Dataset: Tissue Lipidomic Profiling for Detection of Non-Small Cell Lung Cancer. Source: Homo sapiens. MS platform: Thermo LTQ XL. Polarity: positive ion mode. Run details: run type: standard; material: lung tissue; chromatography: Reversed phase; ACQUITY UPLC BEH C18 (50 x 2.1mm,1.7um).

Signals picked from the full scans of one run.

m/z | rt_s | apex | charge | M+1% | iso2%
734.738 | 928 | 2.8e5 | - | - | -
190.979 | 928 | 1.3e5 | - | - | -
912.785 | 931 | 2.9e5 | 1 | 73 | -
357.233 | 931 | 2.3e5 | - | - | -
142.123 | 931 | 2.0e5 | - | - | -
707.492 | 931 | 1.6e5 | - | - | -
184.064 | 931 | 1.5e5 | - | - | -
523.472 | 931 | 1.3e5 | - | - | -
867.683 | 932 | 4.7e5 | - | - | -
1028.555 | 932 | 2.2e5 | - | - | -
203.053 | 932 | 1.9e5 | - | - | -
752.639 | 932 | 1.8e5 | - | - | -
886.779 | 932 | 1.8e5 | - | - | -
256.227 | 932 | 1.7e5 | - | - | -
143.082 | 932 | 1.7e5 | - | - | -
786.621 | 932 | 1.7e5 | - | - | -
273.167 | 932 | 1.6e5 | - | - | -
125.108 | 933 | 2.3e5 | - | - | -
659.410 | 933 | 1.9e5 | - | - | -
555.171 | 933 | 1.5e5 | - | - | -
722.646 | 933 | 1.5e5 | - | - | -
502.316 | 934 | 2.1e5 | - | - | -
355.368 | 934 | 1.9e5 | - | - | -
251.143 | 934 | 1.9e5 | - | - | -
770.614 | 934 | 1.6e5 | - | - | -
666.464 | 934 | 1.5e5 | - | - | -
758.736 | 935 | 3.5e5 | - | - | -
457.277 | 935 | 2.5e5 | - | - | -
881.698 | 935 | 2.4e5 | - | - | -
210.110 | 935 | 2.4e5 | - | - | -
938.800 | 935 | 2.2e5 | - | - | -
360.133 | 935 | 2.2e5 | - | - | -
213.160 | 935 | 2.0e5 | - | - | -
283.150 | 935 | 1.6e5 | - | - | -
780.779 | 936 | 3.1e5 | - | - | -
635.501 | 936 | 2.3e5 | - | - | -
406.301 | 936 | 1.9e5 | - | - | -
205.061 | 936 | 1.4e5 | - | - | -
365.082 | 938 | 4.2e5 | - | - | -
121.118 | 938 | 3.3e5 | - | - | -
